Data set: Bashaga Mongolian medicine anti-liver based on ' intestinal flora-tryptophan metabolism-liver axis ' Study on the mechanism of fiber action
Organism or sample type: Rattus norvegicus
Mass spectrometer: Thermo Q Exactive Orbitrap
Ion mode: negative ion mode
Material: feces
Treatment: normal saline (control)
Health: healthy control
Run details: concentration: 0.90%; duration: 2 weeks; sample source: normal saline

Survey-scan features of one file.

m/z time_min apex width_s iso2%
447.312 8.97 9.6e4 6 -
493.263 8.97 5.3e4 6 -
161.884 8.97 3.9e4 17 -
591.319 9.00 1.3e5 15 -
585.416 9.00 1.2e5 7 -
404.846 9.00 3.7e4 22 -
503.210 9.00 3.1e4 15 -
551.344 9.04 4.5e5 11 -
389.270 9.04 3.2e5 11 -
293.249 9.04 1.6e5 15 -
524.132 9.04 7.3e4 9 -
526.129 9.04 5.4e4 9 -
279.197 9.04 5.2e4 15 -
244.884 9.04 5.1e4 13 -
127.014 9.04 3.0e4 37 -
427.318 9.08 2.7e5 7 -
413.269 9.08 1.4e5 9 -
444.308 9.08 1.3e5 7 -
488.156 9.08 1.2e5 11 -
434.336 9.08 1.2e5 15 -
585.352 9.08 1.2e5 7 -
257.212 9.08 1.1e5 17 -
409.296 9.08 1.1e5 11 -
607.386 9.08 8.9e4 7 -
636.349 9.08 8.6e4 7 -
490.152 9.08 7.8e4 9 -
405.301 9.08 6.7e4 9 -
640.292 9.08 6.7e4 9 -
541.317 9.08 6.0e4 13 -
477.359 9.08 5.0e4 13 -
612.315 9.08 5.0e4 15 -
172.863 9.08 3.0e4 17 -
117.018 9.08 2.8e4 19 -
154.868 9.08 2.6e4 13 -
473.327 9.11 4.1e5 9 -
401.270 9.11 2.5e5 11 -
242.887 9.11 1.3e5 19 -
441.232 9.11 1.0e5 13 -
599.395 9.11 7.8e4 6 -
227.894 9.11 5.7e4 19 -
229.874 9.11 5.7e4 17 -
297.827 9.11 4.2e4 15 -
391.919 9.11 4.1e4 19 -
362.784 9.11 4.0e4 35 -
509.330 9.11 3.9e4 11 -
197.902 9.11 3.9e4 26 -
299.730 9.11 3.8e4 32 -
269.907 9.11 3.7e4 15 -
353.945 9.11 2.6e4 28 -
465.787 9.11 2.6e4 19 -
215.868 9.15 3.0e5 19 -
217.865 9.15 1.9e5 19 -
719.532 9.15 1.9e5 9 -
225.897 9.15 1.5e5 19 -
221.842 9.15 1.0e5 50 -
457.333 9.15 7.9e4 13 -
290.854 9.15 7.6e4 87 -
249.849 9.15 6.5e4 15 -
159.859 9.15 6.0e4 24 -
219.862 9.15 4.1e4 13 -
138.906 9.15 3.1e4 41 -
135.901 9.15 2.9e4 15 -
147.941 9.15 2.6e4 15 -
200.851 9.15 2.6e4 17 -
375.291 9.18 4.5e5 11 -
469.333 9.18 3.4e5 6 -
460.082 9.18 1.7e5 13 -
325.275 9.18 1.5e5 11 -
473.364 9.18 1.2e5 22 -
535.401 9.18 6.2e4 26 -
481.258 9.18 6.2e4 17 -
535.274 9.18 5.6e4 22 -
511.273 9.18 4.4e4 15 -
506.340 9.18 3.5e4 17 -
251.846 9.18 3.2e4 13 -
177.091 9.18 2.7e4 17 -
171.865 9.18 2.1e4 32 -
297.244 9.22 9.7e4 13 -
513.321 9.22 8.5e4 13 -
507.234 9.22 6.0e4 17 -
540.821 9.22 3.7e4 67 -
165.843 9.22 3.0e4 24 -
627.484 9.22 2.9e4 24 -
223.839 9.22 2.6e4 30 -
196.811 9.22 2.5e4 24 -
146.923 9.26 1.9e5 167 -
437.327 9.26 9.2e4 11 -
600.520 9.26 4.8e4 37 -
539.172 9.26 4.0e4 11 -
622.204 9.29 2.3e5 7 -
609.253 9.29 2.0e5 9 -
592.262 9.29 1.8e5 9 -
118.899 9.29 1.6e5 9 -
589.303 9.29 1.3e5 7 -
120.896 9.29 8.6e4 11 -
425.270 9.29 7.2e4 9 -
494.106 9.29 7.0e4 58 -
605.442 9.29 6.7e4 56 -
321.244 9.29 6.2e4 17 -
523.348 9.29 5.7e4 15 -
